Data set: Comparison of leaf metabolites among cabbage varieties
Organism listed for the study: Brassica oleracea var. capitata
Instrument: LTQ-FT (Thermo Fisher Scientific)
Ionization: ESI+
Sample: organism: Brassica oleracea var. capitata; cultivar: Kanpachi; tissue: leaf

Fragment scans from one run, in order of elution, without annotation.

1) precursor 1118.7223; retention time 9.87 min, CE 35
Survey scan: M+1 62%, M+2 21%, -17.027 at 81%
peak_mz: 372.271
Rel. Int.: 999

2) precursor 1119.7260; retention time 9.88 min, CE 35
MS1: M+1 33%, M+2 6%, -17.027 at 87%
peak_mz: 453.093; 877.870
Rel. Int.: 734; 999

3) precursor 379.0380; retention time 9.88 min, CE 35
peak_mz: 309.960; 310.960
Rel. Int.: 332; 999

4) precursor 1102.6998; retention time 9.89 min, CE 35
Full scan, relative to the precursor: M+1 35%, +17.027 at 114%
peak_mz: 339.183; 485.236; 486.238; 504.318; 514.394; 607.242; 608.343; 647.194; 648.332; 665.274; 666.279; 746.472; 891.576; 892.482; 893.358; 970.678; 988.255; 989.506; 1043.431; 1044.415; 1083.558; 1084.546
Rel. Int.: 70; 213; 139; 33; 30; 64; 64; 270; 157; 999; 508; 30; 51; 88; 45; 42; 32; 38; 98; 168; 106; 248

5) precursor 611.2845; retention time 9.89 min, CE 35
peak_mz: 195.034; 196.076; 236.141; 237.165; 365.292; 366.165; 367.134; 368.114; 369.257; 370.253; 397.368; 398.257; 399.217; 436.225; 437.196; 448.375; 449.288; 450.246; 578.300; 579.398; 592.266; 593.261
Rel. Int.: 141; 62; 65; 38; 42; 106; 37; 59; 94; 46; 514; 999; 316; 67; 167; 520; 930; 366; 292; 125; 34; 58

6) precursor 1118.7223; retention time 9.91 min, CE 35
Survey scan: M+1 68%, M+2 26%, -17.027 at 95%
peak_mz: 682.572
Rel. Int.: 999

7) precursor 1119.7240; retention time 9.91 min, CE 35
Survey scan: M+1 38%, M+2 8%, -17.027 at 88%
peak_mz: 396.207; 739.400; 987.834
Rel. Int.: 355; 236; 999

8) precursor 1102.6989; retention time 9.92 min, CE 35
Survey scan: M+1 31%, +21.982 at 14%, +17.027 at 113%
peak_mz: 339.107; 391.321; 485.292; 486.316; 504.273; 607.452; 608.396; 632.280; 647.307; 648.248; 665.294; 666.277; 834.424; 860.055; 892.409; 970.646; 971.473; 1043.415; 1044.358; 1074.518; 1083.559; 1084.662
Rel. Int.: 78; 43; 216; 152; 68; 102; 87; 39; 301; 269; 999; 723; 56; 41; 211; 55; 75; 58; 293; 43; 131; 348

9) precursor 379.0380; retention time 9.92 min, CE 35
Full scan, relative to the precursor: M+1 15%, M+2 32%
peak_mz: 310.053; 310.975
Rel. Int.: 418; 999

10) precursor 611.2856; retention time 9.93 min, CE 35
peak_mz: 195.134; 196.130; 224.211; 236.124; 237.129; 365.353; 366.336; 368.254; 369.250; 397.236; 398.223; 399.328; 435.261; 436.238; 437.230; 448.242; 449.282; 450.236; 578.268; 579.369; 592.356; 593.379
Rel. Int.: 151; 63; 31; 75; 55; 35; 123; 75; 94; 437; 994; 258; 35; 65; 123; 425; 999; 284; 325; 140; 38; 46

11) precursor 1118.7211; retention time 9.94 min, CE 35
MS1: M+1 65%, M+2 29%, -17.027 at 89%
peak_mz: 668.621; 1101.541
Rel. Int.: 976; 999

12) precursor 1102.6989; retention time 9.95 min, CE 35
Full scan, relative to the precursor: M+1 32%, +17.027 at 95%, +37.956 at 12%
peak_mz: 339.195; 485.288; 486.278; 487.284; 504.205; 599.283; 607.319; 608.439; 647.247; 648.233; 665.323; 666.412; 891.273; 892.366; 893.383; 971.563; 989.524; 1043.589; 1044.299; 1074.371; 1083.804; 1084.579
Rel. Int.: 116; 269; 220; 53; 51; 48; 127; 95; 366; 256; 939; 999; 52; 133; 56; 83; 53; 102; 294; 80; 175; 430

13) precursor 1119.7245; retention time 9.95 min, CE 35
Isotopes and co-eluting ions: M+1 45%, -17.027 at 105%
peak_mz: 1071.563
Rel. Int.: 999

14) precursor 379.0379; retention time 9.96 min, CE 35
peak_mz: 310.074; 310.954
Rel. Int.: 410; 999

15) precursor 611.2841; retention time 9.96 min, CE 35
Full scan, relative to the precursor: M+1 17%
peak_mz: 195.145; 196.141; 236.132; 237.228; 365.200; 366.181; 367.304; 368.212; 369.195; 397.241; 398.257; 399.261; 435.329; 436.203; 437.199; 448.260; 449.267; 450.241; 578.244; 579.280; 592.291; 593.265
Rel. Int.: 130; 57; 67; 37; 57; 127; 33; 57; 77; 410; 999; 135; 35; 73; 120; 406; 960; 129; 301; 74; 35; 46

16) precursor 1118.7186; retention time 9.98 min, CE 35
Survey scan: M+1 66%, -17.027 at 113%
peak_mz: 324.238; 666.558; 811.057; 1038.225
Rel. Int.: 159; 530; 575; 999

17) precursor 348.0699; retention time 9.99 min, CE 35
peak_mz: 119.133; 136.112
Rel. Int.: 44; 999

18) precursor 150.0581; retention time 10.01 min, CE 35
peak_mz: 104.086; 133.085
Rel. Int.: 306; 999

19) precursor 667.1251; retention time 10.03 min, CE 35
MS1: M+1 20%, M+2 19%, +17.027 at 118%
peak_mz: 210.077; 282.133; 288.196; 339.303; 340.091; 360.080; 458.949; 483.272; 486.081; 487.328; 504.898; 506.524; 540.555; 544.251; 544.929; 586.863; 608.035; 609.420; 639.415; 648.310; 649.420; 650.201
Rel. Int.: 999; 206; 211; 381; 432; 449; 185; 444; 243; 325; 427; 153; 194; 403; 363; 267; 261; 386; 504; 788; 703; 157

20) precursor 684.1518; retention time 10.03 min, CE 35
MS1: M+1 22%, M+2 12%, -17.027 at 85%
peak_mz: 286.017; 340.799; 415.099; 422.285; 428.972; 440.931; 444.744; 446.452; 474.986; 554.507; 642.233
Rel. Int.: 369; 999; 210; 132; 977; 163; 261; 254; 782; 771; 196

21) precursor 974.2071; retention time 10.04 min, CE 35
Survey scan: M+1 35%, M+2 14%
peak_mz: 308.093; 485.354; 597.330; 613.292; 614.307; 667.853; 929.445
Rel. Int.: 999; 68; 68; 76; 233; 48; 91

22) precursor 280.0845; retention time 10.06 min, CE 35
peak_mz: 118.062; 206.023; 243.852; 245.108; 249.002; 262.077; 263.152
Rel. Int.: 999; 40; 66; 22; 65; 25; 36

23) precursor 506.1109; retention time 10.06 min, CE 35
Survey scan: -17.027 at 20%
peak_mz: 261.002; 262.230; 263.748; 303.932; 311.175; 331.129; 332.077; 332.789; 333.891; 336.065; 344.003; 376.205; 376.999; 389.047; 403.141; 425.655; 444.043; 446.009; 457.873; 487.731; 488.815
Rel. Int.: 47; 165; 173; 78; 50; 36; 22; 56; 347; 44; 38; 677; 999; 224; 63; 162; 47; 158; 218; 399; 233

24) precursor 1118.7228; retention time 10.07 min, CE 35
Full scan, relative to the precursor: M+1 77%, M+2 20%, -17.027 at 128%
peak_mz: 486.062
Rel. Int.: 999

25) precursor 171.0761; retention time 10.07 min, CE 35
peak_mz: 72.089; 89.099; 111.100; 130.174; 139.090; 143.120; 153.072; 154.132
Rel. Int.: 117; 999; 34; 30; 54; 48; 373; 43

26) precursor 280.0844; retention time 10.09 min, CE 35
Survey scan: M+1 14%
peak_mz: 95.034; 118.134; 165.142; 202.085; 204.876; 205.961; 237.939; 244.135; 245.237; 249.107; 252.309; 262.288; 263.224; 264.940
Rel. Int.: 21; 999; 65; 36; 54; 67; 32; 158; 58; 111; 28; 92; 85; 66

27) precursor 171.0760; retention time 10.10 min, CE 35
peak_mz: 89.097; 125.160; 130.079; 139.177; 143.129; 153.069; 154.053
Rel. Int.: 999; 45; 42; 77; 32; 284; 37

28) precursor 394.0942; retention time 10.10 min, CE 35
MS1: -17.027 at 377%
peak_mz: 202.058; 229.255; 262.018; 285.912; 303.983; 306.076; 310.067; 311.874; 332.074; 346.004; 347.336; 348.165; 348.869; 350.009; 355.954; 358.284; 366.048; 375.918; 376.847
Rel. Int.: 63; 21; 68; 37; 147; 23; 34; 182; 119; 38; 102; 228; 36; 999; 50; 23; 38; 179; 25

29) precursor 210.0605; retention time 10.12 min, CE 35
peak_mz: 175.061; 192.946
Rel. Int.: 60; 999

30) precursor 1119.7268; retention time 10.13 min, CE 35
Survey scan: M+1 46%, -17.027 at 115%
peak_mz: 1049.781; 1061.597
Rel. Int.: 899; 999

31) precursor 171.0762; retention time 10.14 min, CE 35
peak_mz: 93.041; 97.077; 99.091; 101.123; 107.010; 113.030; 128.125; 130.137; 138.964; 143.113; 150.080; 153.102; 154.088
Rel. Int.: 27; 42; 40; 20; 35; 68; 23; 86; 305; 227; 30; 999; 123

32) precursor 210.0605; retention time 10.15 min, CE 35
peak_mz: 174.917; 192.925
Rel. Int.: 55; 999

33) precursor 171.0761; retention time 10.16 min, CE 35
peak_mz: 72.098; 109.104; 111.104; 115.117; 128.142; 129.174; 129.988; 135.154; 136.041; 139.097; 143.175; 153.039; 154.128; 158.919
Rel. Int.: 576; 76; 107; 29; 40; 80; 53; 176; 24; 271; 192; 999; 140; 40

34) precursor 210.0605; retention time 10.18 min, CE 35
peak_mz: 175.005; 192.929
Rel. Int.: 61; 999

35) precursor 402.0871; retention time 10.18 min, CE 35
peak_mz: 123.125; 158.152; 195.149; 232.068; 242.122; 251.969; 296.025; 306.252; 312.228; 356.941; 372.105; 383.984; 386.059; 387.925
Rel. Int.: 112; 275; 999; 95; 109; 734; 95; 338; 773; 205; 204; 572; 189; 181

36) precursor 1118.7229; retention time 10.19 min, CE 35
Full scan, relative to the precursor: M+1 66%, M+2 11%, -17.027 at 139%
peak_mz: 897.569; 1100.696
Rel. Int.: 999; 334

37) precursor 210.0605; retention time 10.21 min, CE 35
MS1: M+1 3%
peak_mz: 175.060; 192.910
Rel. Int.: 60; 999

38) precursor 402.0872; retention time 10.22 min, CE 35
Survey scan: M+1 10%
peak_mz: 175.163; 211.972; 217.087; 346.709; 355.040; 383.053; 384.082
Rel. Int.: 151; 279; 332; 222; 385; 372; 999

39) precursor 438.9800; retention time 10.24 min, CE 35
peak_mz: 305.015; 314.940; 332.980; 377.049; 393.985; 394.960; 403.068; 420.890
Rel. Int.: 36; 24; 94; 46; 66; 173; 109; 999

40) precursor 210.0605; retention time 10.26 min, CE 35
peak_mz: 175.089; 192.882
Rel. Int.: 60; 999

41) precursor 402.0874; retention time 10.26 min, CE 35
peak_mz: 151.078; 235.057; 248.890; 250.234; 286.070; 288.169; 295.742; 357.808; 366.923; 373.729; 384.151; 386.261; 386.874; 392.376
Rel. Int.: 184; 285; 298; 287; 125; 126; 701; 333; 184; 603; 998; 766; 999; 696

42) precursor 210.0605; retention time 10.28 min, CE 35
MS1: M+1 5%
peak_mz: 174.989; 192.897
Rel. Int.: 55; 999

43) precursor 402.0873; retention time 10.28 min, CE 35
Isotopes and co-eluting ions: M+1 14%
peak_mz: 163.197; 164.867; 166.215; 248.213; 287.990; 339.099; 339.841; 354.993; 358.127; 385.198; 386.061; 387.199; 392.992
Rel. Int.: 111; 218; 613; 550; 298; 525; 430; 133; 999; 323; 511; 670; 366

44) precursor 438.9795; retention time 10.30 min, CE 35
peak_mz: 304.978; 315.006; 333.019; 377.025; 393.913; 394.991; 402.916; 420.953
Rel. Int.: 34; 25; 82; 42; 50; 179; 110; 999

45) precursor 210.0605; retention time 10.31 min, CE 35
peak_mz: 175.125; 192.895
Rel. Int.: 67; 999

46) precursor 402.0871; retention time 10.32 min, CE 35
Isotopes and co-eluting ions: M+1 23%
peak_mz: 151.122; 238.058; 240.063; 256.265; 272.910; 287.951; 295.845; 320.377; 339.939; 354.185; 383.824; 385.394; 386.038; 386.907
Rel. Int.: 69; 184; 378; 121; 263; 89; 172; 89; 371; 108; 999; 358; 175; 99

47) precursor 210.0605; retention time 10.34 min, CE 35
peak_mz: 175.000; 192.915
Rel. Int.: 49; 999

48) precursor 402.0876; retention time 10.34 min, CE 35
peak_mz: 158.127; 164.172; 240.145; 242.032; 261.256; 283.185; 286.033; 313.218; 340.314; 384.123; 385.106; 386.904
Rel. Int.: 57; 86; 313; 467; 71; 701; 176; 149; 86; 735; 999; 506

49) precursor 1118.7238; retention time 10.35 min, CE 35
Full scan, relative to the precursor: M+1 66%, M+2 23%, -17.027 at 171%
peak_mz: 682.349; 1021.613
Rel. Int.: 674; 999

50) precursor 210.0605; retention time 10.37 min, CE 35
peak_mz: 175.038; 192.930
Rel. Int.: 50; 999

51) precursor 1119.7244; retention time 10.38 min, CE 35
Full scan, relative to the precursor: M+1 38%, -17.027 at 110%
peak_mz: 776.143; 1091.573; 1092.649
Rel. Int.: 834; 999; 871

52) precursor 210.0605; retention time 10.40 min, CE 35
peak_mz: 175.000; 192.946
Rel. Int.: 53; 999

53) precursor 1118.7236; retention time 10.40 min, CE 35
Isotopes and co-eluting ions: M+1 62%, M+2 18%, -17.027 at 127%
peak_mz: 1100.424
Rel. Int.: 999

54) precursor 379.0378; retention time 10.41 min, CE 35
peak_mz: 309.977; 310.981
Rel. Int.: 326; 999

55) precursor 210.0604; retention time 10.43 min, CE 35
peak_mz: 175.026; 192.913
Rel. Int.: 54; 999

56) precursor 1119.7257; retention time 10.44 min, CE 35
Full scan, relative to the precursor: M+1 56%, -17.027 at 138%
peak_mz: 669.609; 1087.072
Rel. Int.: 850; 999

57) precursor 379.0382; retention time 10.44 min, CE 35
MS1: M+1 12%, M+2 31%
peak_mz: 310.002; 310.999
Rel. Int.: 315; 999

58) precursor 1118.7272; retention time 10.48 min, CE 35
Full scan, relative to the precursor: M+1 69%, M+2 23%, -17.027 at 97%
peak_mz: 667.442; 1022.380
Rel. Int.: 313; 999

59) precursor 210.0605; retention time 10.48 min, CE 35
peak_mz: 175.015; 192.918
Rel. Int.: 53; 999

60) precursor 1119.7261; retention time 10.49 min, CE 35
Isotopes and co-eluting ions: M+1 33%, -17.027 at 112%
peak_mz: 909.479
Rel. Int.: 999

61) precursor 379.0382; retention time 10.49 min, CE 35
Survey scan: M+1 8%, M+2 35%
peak_mz: 309.960; 310.945
Rel. Int.: 309; 999

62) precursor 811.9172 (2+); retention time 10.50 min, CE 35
peak_mz: 666.268; 667.022; 680.244; 681.058; 722.844; 723.616; 728.526; 736.802; 737.491; 788.278; 788.986; 793.637; 794.490; 994.437; 995.489; 1065.591; 1066.557; 1164.583; 1165.578; 1166.597; 1222.581; 1223.564
Rel. Int.: 120; 50; 450; 250; 117; 62; 58; 999; 513; 143; 121; 119; 37; 39; 46; 40; 64; 76; 180; 88; 75; 47

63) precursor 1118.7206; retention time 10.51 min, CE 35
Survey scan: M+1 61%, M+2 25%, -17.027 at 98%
peak_mz: 638.595
Rel. Int.: 999
